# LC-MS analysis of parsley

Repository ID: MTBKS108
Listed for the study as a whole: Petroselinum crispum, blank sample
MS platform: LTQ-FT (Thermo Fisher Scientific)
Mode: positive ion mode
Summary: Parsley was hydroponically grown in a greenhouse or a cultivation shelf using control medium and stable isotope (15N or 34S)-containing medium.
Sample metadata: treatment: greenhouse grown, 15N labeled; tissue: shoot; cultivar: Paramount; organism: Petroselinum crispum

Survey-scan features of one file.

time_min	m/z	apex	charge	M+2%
59.95	309.133	6.4e4	1	-
59.95	216.196	1.8e4	-	-
60.02	767.237	2.2e4	-	-
60.02	620.420	1.4e4	-	-
60.09	860.266	1.7e4	-	-
60.09	579.209	1.3e4	-	-
60.13	577.348	2.0e4	-	-
60.13	664.448	1.2e4	-	-
60.19	1175.323	3.2e4	1	22
60.19	789.188	2.6e4	-	-
60.19	1011.273	2.2e4	1	-
60.19	599.360	1.6e4	2	-
60.19	301.216	1.3e4	-	-
60.23	807.198	3.6e4	1	-
60.23	589.259	1.6e4	-	-
60.29	1192.350	2.4e4	-	-
60.35	621.249	1.5e4	-	-
60.35	685.174	1.3e4	-	-
60.40	703.187	6.6e4	1	10
60.46	1048.305	5.3e4	1	-
60.46	665.271	3.0e4	-	-
60.54	649.280	1.6e5	1	8
60.54	648.281	1.8e4	-	-
60.71	801.262	2.6e4	-	-
60.77	953.236	6.2e4	1	-
60.77	952.367	1.2e4	-	-
60.83	1119.285	1.4e4	-	-
60.89	925.272	1.4e4	-	-
61.02	749.227	1.6e4	-	-
61.07	653.151	7.2e4	1	10
61.07	867.233	5.7e4	1	15
61.21	998.755	1.7e4	-	-
61.26	301.285	2.3e4	-	-
61.38	935.349	3.6e4	1	-
61.51	815.239	2.4e4	-	-
61.51	504.280	1.9e4	-	-
61.51	761.227	1.5e4	-	-
61.62	439.357	2.1e4	-	-
61.79	828.421	6.8e4	-	-
61.79	793.384	3.3e4	-	-
61.79	811.394	2.2e4	-	-
61.97	1161.617	1.7e4	-	-
62.12	258.170	1.5e4	-	-
62.19	576.301	2.2e4	-	-
62.19	1161.362	1.6e4	-	-
62.26	309.133	2.6e4	-	-
62.26	504.280	2.4e4	-	-
62.26	1161.605	2.2e4	-	-
62.38	998.506	1.5e4	-	-
62.38	208.133	1.4e4	-	-
62.46	1161.853	2.4e4	-	-
62.55	1117.520	3.8e4	-	-
62.55	559.263	2.7e4	-	-
62.55	1124.344	1.3e4	-	-
62.63	244.191	1.4e5	1	-
62.63	1125.084	4.8e4	2	-
62.63	1125.828	2.8e4	-	-
62.69	1125.331	4.6e4	-	-
62.84	392.286	1.3e4	-	-
62.97	1124.837	3.9e4	-	-
63.13	1005.754	3.6e4	2	-
63.13	1004.751	1.3e4	-	-
63.22	1005.505	3.1e4	-	-
63.22	747.374	2.1e4	1	-
63.28	1037.500	1.2e5	1	19
63.28	1340.648	3.1e4	-	-
63.36	271.060	5.0e4	1	-
63.36	1340.343	3.0e4	-	-
63.36	1005.256	2.6e4	-	-
63.36	484.247	2.0e4	-	-
63.36	1036.506	1.5e4	-	-
63.42	1006.005	2.9e4	-	-
63.42	1124.595	1.9e4	-	-
63.48	317.281	6.4e4	-	-
63.48	1340.982	3.0e4	-	-
63.82	383.149	2.5e4	-	-
63.82	763.223	2.4e4	1	-
63.82	780.248	2.2e4	-	-
63.82	599.175	1.8e4	-	-
63.88	665.276	3.6e4	1	-
63.88	681.270	2.6e4	1	-
63.88	663.258	2.0e4	1	-
63.88	1006.496	1.8e4	-	-
64.09	1161.853	1.5e4	-	-
64.18	1007.489	1.0e5	1	23
64.28	705.180	7.4e4	1	18
64.28	722.207	3.5e4	1	28
64.28	541.134	2.3e4	1	-
64.54	199.988	1.4e4	-	-
64.83	479.319	1.2e4	-	-
64.83	780.247	1.2e4	-	-
64.98	365.195	4.0e4	1	-
64.98	382.223	2.3e4	-	-
65.04	214.180	3.5e4	-	-
65.18	887.434	5.3e4	-	-
65.25	705.180	4.0e4	1	-
65.25	541.133	1.7e4	-	-
65.38	537.265	8.9e4	1	-
65.45	666.369	2.0e5	1	10
65.45	649.343	1.0e5	-	-
